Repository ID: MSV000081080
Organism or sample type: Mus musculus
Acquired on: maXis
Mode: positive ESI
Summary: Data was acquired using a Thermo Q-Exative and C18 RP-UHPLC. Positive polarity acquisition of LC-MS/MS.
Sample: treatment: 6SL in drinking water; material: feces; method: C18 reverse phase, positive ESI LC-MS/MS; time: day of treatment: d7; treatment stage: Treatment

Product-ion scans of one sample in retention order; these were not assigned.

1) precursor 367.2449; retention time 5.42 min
[367.2449,100.0] [365.2599,11.3] [365.2250,10.6] [347.2229,7.0] [334.3063,5.7] [301.1778,5.2] [261.1002,7.5] [148.1184,5.1] [145.1016,6.0] [126.1092,5.7]

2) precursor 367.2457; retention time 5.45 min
[367.2460,100.0] [365.2647,14.0] [365.2379,17.1] [354.1975,5.7] [351.3358,5.4] [345.1479,5.4] [324.1120,5.9] [159.1188,7.1] [157.1483,5.2] [149.1315,7.2]

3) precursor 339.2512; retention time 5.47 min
[339.2474,100.0] [271.1214,14.7] [247.1336,15.5] [211.1469,18.4] [175.1080,22.9] [161.1324,15.0] [133.0639,15.4] [117.0677,13.8] [107.0501,16.4] [81.0711,15.3]

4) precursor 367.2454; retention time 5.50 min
[367.2461,100.0] [365.3153,33.4] [365.2664,31.2] [365.2290,30.2] [348.2879,33.8] [264.0141,33.2] [174.1417,18.4] [159.1173,24.1] [119.0899,22.6] [105.0682,24.3]

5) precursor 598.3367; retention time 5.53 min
[457.2527,5.7] [355.2628,8.4] [209.0650,5.5] [208.0599,50.0] [191.0544,5.3] [190.0506,52.6] [163.0578,8.3] [162.0549,100.0] [146.0595,10.9]

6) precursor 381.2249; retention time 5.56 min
[381.2236,100.0] [379.2470,18.4] [282.0244,14.7] [198.1071,15.5] [165.0158,14.5] [159.1122,14.6] [135.1220,22.0] [133.1003,16.1] [119.0842,15.5] [91.0547,19.8]

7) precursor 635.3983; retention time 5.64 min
[635.3981,100.0] [565.3812,2.4] [564.3804,8.7] [563.3769,35.5] [337.2324,1.9] [246.0373,2.3]

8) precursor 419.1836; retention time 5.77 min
[419.1807,49.7] [355.2215,100.0] [331.2220,20.6] [323.1935,78.7] [149.0946,35.1] [145.0991,17.7] [143.0813,21.8] [126.9417,28.9] [125.9352,33.4] [119.0886,18.8]

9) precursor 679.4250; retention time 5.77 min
[679.4229,100.0] [622.4219,5.4] [621.4152,5.2] [607.3996,10.5] [375.2723,4.9] [367.2463,4.6] [365.2693,7.0] [365.2279,11.8] [337.2360,5.6] [133.0663,5.4]

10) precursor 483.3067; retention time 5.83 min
[483.3062,100.0] [481.2898,10.7] [445.2913,8.4] [435.2460,8.8] [353.2003,16.9] [336.1956,6.5] [335.1846,11.8] [333.2393,6.5] [317.1802,9.0] [149.0962,10.8]

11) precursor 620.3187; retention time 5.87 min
[620.3186,57.1] [558.0197,7.0] [540.0071,21.0] [477.9877,11.7] [475.9941,6.2] [455.9901,6.5] [414.2661,10.8] [413.2653,25.7] [231.0468,14.2] [230.0432,100.0]

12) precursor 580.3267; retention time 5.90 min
[356.2637,9.0] [355.2632,25.5] [337.2510,7.1] [208.0618,15.7] [192.0655,57.7] [190.0494,7.3] [174.0547,60.6] [162.0548,21.7] [147.0633,7.4] [146.0599,100.0]

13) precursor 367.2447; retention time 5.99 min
[367.2457,100.0] [365.2298,32.3] [350.3098,18.1] [349.2328,29.0] [282.0295,29.2] [264.0161,43.5] [246.0076,21.9] [202.0101,20.2] [185.1326,24.8] [171.1186,19.2]

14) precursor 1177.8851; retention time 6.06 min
[786.5949,4.1] [785.5914,7.6] [376.2911,5.3] [375.2897,15.1] [358.2824,23.7] [357.2799,100.0] [339.2682,5.8]

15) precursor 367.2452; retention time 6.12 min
[367.2444,100.0] [365.2674,14.0] [365.2319,10.1] [319.1577,11.1] [313.2101,11.6] [219.1357,8.6] [144.0865,14.3] [107.0858,10.6] [93.0708,14.8] [81.0729,10.3]

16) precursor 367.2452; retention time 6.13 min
[367.2467,100.0] [365.2288,17.3] [303.2135,12.5] [245.1924,14.1] [245.1175,16.5] [227.1028,15.3] [151.0410,13.2] [133.1031,17.3] [131.0824,12.5] [93.0681,13.4]

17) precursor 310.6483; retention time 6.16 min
[266.0324,100.0] [248.0241,77.7] [239.1775,30.3] [238.0369,41.0] [230.0128,47.1] [220.0271,51.2] [202.0180,68.9] [186.0217,31.0] [184.0071,32.0] [145.1022,24.8]

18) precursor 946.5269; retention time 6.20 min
[831.4554,39.2] [716.4001,45.5] [577.2993,64.5] [463.2429,53.1] [462.2404,70.2] [428.2568,45.8] [412.2211,50.1] [315.1702,100.0] [287.1760,42.3] [263.1389,61.3]

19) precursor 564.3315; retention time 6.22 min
[562.4291,21.2] [562.3349,24.1] [527.3199,28.6] [356.2660,21.6] [355.2621,87.2] [192.0639,46.7] [174.0573,66.5] [147.1152,21.9] [146.0611,100.0] [135.1150,21.6]

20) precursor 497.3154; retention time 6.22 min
[497.3175,100.0] [495.2951,10.1] [482.3341,11.2] [479.3134,14.0] [461.7935,19.2] [461.2867,34.4] [449.2618,10.5] [413.2386,11.4] [367.2140,16.2] [184.0743,10.1]

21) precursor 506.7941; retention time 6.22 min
[504.3761,65.5] [469.2654,35.3] [465.2497,37.7] [449.2611,48.0] [447.2362,43.4] [429.2304,58.2] [355.2636,83.5] [266.0351,100.0] [230.0107,39.1] [215.1825,39.6]

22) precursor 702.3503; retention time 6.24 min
[702.3487,100.0] [700.5148,4.6] [620.2919,4.0] [498.1618,7.4] [464.1739,7.9] [335.1319,4.9] [294.1006,4.3] [293.1191,8.6] [281.0951,6.9] [184.0490,4.4]

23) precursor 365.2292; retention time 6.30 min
[365.2319,100.0] [363.2082,14.3] [282.0305,24.4] [279.1570,10.9] [264.0182,16.1] [261.1814,15.9] [202.0174,14.3] [149.0513,16.7] [111.0774,10.0] [107.0322,9.9]

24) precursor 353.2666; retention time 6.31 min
[353.2651,100.0] [351.2477,20.3] [257.1037,15.8] [212.1651,14.2] [179.0321,34.0] [159.1127,17.8] [143.0809,16.5] [135.0759,17.0] [107.0845,14.2] [95.0857,16.2]

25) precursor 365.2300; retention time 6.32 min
[365.2288,100.0] [238.1263,10.7] [229.1386,11.6] [220.0300,11.8] [192.0325,13.2] [161.1322,13.4] [145.0995,14.3] [133.9853,11.7] [120.0903,10.7] [107.0850,12.1]

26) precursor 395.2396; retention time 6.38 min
[395.2376,100.0] [379.3148,13.8] [371.2115,7.8] [329.8827,8.5] [303.3655,7.7] [211.1381,10.3] [199.1465,10.2] [172.1276,7.7] [159.1191,13.5] [158.9276,8.3]

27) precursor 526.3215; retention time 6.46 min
[526.3201,100.0] [523.3003,6.5] [491.3169,6.1] [490.8131,38.1] [490.3078,46.8] [222.1259,8.7] [187.1490,7.6] [165.2112,5.9] [149.0974,5.7] [131.0666,7.5]

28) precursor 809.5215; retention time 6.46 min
[809.5210,100.0] [807.4924,1.1] [740.5057,1.3] [738.4968,3.7] [737.5014,5.7] [427.2769,1.5] [386.1634,1.1] [382.1774,1.3] [337.2163,1.5] [155.0147,1.1]

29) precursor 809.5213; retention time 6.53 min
[809.5215,100.0] [807.3668,0.6] [739.5191,1.0] [738.5049,3.3] [737.5016,5.8] [483.3049,1.0] [481.3264,1.0] [403.1887,0.7] [351.2524,0.7] [159.1206,0.6]

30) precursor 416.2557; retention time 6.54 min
[416.2544,100.0] [380.2416,29.8] [357.2513,31.8] [313.1519,24.5] [289.2170,24.5] [161.1355,25.6] [149.0974,31.8] [145.1033,29.5] [121.0990,27.0] [109.1031,35.4]

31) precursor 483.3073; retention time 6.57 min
[483.3082,85.4] [481.3265,100.0] [398.2700,9.3] [397.2699,18.5] [353.1993,9.0] [345.1938,9.8] [341.2115,10.6] [333.2398,9.5] [199.1521,7.8] [191.1022,9.0]

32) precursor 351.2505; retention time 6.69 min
[351.2497,100.0] [349.2348,18.9] [337.2017,22.3] [335.1856,20.0] [333.1514,29.1] [332.2234,9.8] [319.1978,19.2] [317.1789,10.5] [193.1194,11.2] [175.1093,11.8]

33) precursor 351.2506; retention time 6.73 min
[351.2493,100.0] [349.2354,23.4] [337.2073,15.2] [335.1873,30.9] [316.2150,11.7] [302.2161,12.4] [227.1819,12.2] [135.1150,9.9] [98.9752,9.5] [95.0816,14.0]

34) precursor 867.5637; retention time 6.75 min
[867.5650,100.0] [796.5479,1.2] [795.5455,5.2] [477.6713,0.6] [466.3018,1.0] [465.3072,1.1] [445.3012,0.7] [427.2889,0.8] [316.0331,0.7] [107.0832,0.9]

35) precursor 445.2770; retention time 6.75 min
[445.2824,100.0] [409.7651,54.6] [409.2676,53.2] [201.0941,12.3] [189.1254,13.4] [187.1502,20.6] [159.1189,16.1] [149.0956,14.5] [121.0999,15.3] [119.0829,28.3]

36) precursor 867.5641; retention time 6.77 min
[867.5657,100.0] [865.4470,0.8] [797.5463,0.9] [796.5463,1.7] [795.5412,4.4] [467.3156,0.8] [465.2977,1.0] [452.8122,0.7] [427.2852,0.8] [425.2676,0.7]

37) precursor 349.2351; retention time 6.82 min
[349.2340,100.0] [333.1743,8.0] [319.1932,7.8] [311.1959,7.1] [283.1138,7.7] [257.1078,10.1] [232.9336,7.3] [230.1386,8.1] [207.0735,6.6] [151.0751,8.1]

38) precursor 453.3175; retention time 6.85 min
[453.3173,100.0] [447.2510,11.5] [355.2162,21.0] [337.2035,10.6] [327.1840,11.0] [323.1011,16.7] [313.1662,12.1] [234.1730,12.9] [187.1464,13.0] [115.0364,17.4]

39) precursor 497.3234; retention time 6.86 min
[497.3227,100.0] [495.3049,13.1] [479.3079,4.5] [351.1835,3.8] [330.8982,3.6] [321.2236,3.9] [298.8158,4.3] [184.0749,5.4] [169.0922,3.6] [135.1128,3.7]

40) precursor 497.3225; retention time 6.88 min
[497.3245,100.0] [495.3044,12.2] [479.3031,5.5] [478.3446,4.2] [360.8619,4.1] [345.1738,4.2] [337.2032,5.8] [275.1428,4.1] [149.0975,5.8] [76.0812,4.1]

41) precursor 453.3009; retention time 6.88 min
[453.2963,100.0] [361.2834,12.7] [355.2143,19.3] [337.2077,16.2] [317.2445,16.3] [189.1261,15.1] [159.1108,12.2] [149.0993,13.9] [119.0821,14.1] [95.0846,13.5]

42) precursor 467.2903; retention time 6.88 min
[467.2910,100.0] [465.3318,24.3] [465.2927,35.9] [428.2757,20.7] [427.2823,44.8] [351.1844,18.2] [337.2013,18.0] [321.1923,19.1] [155.0085,22.6] [149.0960,28.4]

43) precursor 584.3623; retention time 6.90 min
[584.3633,100.0] [581.4509,4.1] [549.8522,5.0] [549.3544,6.8] [548.8572,32.7] [548.3530,38.7] [414.2404,3.2] [214.0458,8.9] [139.1105,5.5] [95.0517,3.1]

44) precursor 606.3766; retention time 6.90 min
[606.3730,100.0] [571.3708,8.5] [570.8679,36.9] [570.3669,51.3] [355.2676,7.9] [335.1201,7.5] [317.6784,8.0] [290.1409,8.2] [151.1118,10.0] [131.0702,7.1]

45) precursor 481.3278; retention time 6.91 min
[481.3285,100.0] [479.2747,5.3] [463.3257,6.2] [381.3091,5.4] [344.2290,5.9] [343.2207,5.2] [337.2094,5.1] [231.1348,6.7] [201.1632,5.8] [198.0551,4.7]

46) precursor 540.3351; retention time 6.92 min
[540.3367,100.0] [538.3409,7.9] [537.3010,9.4] [505.8324,7.9] [504.8243,20.4] [504.3259,38.2] [497.3498,11.5] [181.0844,6.7] [177.1135,7.2] [131.0691,8.1]

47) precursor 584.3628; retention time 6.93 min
[584.3637,100.0] [581.4026,3.5] [549.8588,4.9] [549.3588,12.5] [548.8524,23.9] [548.3523,32.6] [255.1573,3.2] [214.0543,3.5] [201.0936,5.8] [117.0932,3.6]

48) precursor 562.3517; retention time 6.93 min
[562.3498,100.0] [527.3437,12.5] [527.2610,5.3] [526.8391,27.3] [526.3389,39.3] [353.2478,11.4] [335.1263,5.4] [301.1405,5.7] [160.0556,6.9] [131.0701,13.2]

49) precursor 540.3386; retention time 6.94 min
[540.3358,100.0] [505.8369,5.3] [505.3319,16.8] [504.8268,14.5] [504.3266,52.3] [464.3268,4.9] [353.1990,4.4] [337.2126,4.7] [230.1230,4.8] [131.0721,6.4]

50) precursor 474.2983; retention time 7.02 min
[474.2983,100.0] [439.2898,14.9] [438.7871,42.0] [438.2869,83.1] [371.2313,6.6] [355.1190,6.2] [230.1147,8.6] [173.0521,7.3] [131.0686,6.9] [119.0828,7.3]

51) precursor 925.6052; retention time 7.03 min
[925.6070,100.0] [922.6649,1.8] [922.0108,2.2] [912.6164,1.7] [855.5856,1.4] [854.5730,2.6] [853.5837,1.9] [303.1371,1.6] [302.1417,1.8] [301.1392,9.9]

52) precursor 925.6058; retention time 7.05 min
[925.6053,100.0] [854.5914,1.5] [853.5808,2.5] [644.0270,1.5] [643.9941,1.8] [610.9265,1.3] [486.7638,1.5] [353.1919,1.5] [301.1403,9.5] [131.0665,1.9]

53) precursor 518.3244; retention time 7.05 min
[518.3234,100.0] [516.3174,8.5] [515.3718,9.9] [490.3296,8.2] [489.8114,7.8] [489.3260,11.9] [482.3092,10.5] [335.1873,9.8] [277.2169,7.8] [251.0302,8.7]

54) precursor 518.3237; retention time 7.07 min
[518.3233,100.0] [516.3786,9.0] [515.3685,8.7] [515.3264,19.3] [489.3525,16.1] [482.8159,15.5] [482.3132,15.7] [301.1421,8.8] [191.0666,9.1] [176.9945,9.8]

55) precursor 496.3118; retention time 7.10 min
[496.3122,100.0] [467.8086,8.6] [467.3022,9.3] [413.3025,6.5] [302.1379,9.2] [286.1860,7.0] [172.0782,8.2] [155.0093,9.1] [124.0425,8.4] [123.1124,8.0]

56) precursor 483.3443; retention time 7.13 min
[483.3437,100.0] [481.3219,11.0] [465.3470,4.8] [447.2928,6.5] [447.2534,6.6] [445.2840,5.4] [389.2522,6.1] [389.2162,7.0] [345.2033,5.0] [135.0827,6.4]

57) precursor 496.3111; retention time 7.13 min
[496.3101,100.0] [467.8072,8.5] [460.2978,10.7] [435.2408,5.5] [429.2980,7.9] [382.2088,5.5] [339.2209,8.3] [313.1996,5.8] [149.1301,5.5] [135.1012,5.3]

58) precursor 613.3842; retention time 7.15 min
[613.3837,100.0] [611.3614,5.6] [607.8494,3.7] [578.8695,4.1] [578.3761,6.7] [577.8749,16.6] [577.3727,28.9] [331.2301,4.6] [301.1390,4.4] [131.0708,5.4]

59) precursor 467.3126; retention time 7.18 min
[467.3118,100.0] [465.2977,3.0] [464.3116,2.4] [357.2289,4.3] [340.2222,1.5] [339.2220,4.2] [339.1645,1.9] [318.2471,2.7] [317.2454,10.7] [149.0977,1.4]

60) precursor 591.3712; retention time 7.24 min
[591.3719,100.0] [589.3963,9.2] [563.3543,5.0] [562.8710,6.3] [562.3589,5.5] [555.3591,13.7] [455.3306,6.2] [347.1777,5.2] [321.2160,6.9] [146.1002,5.0]
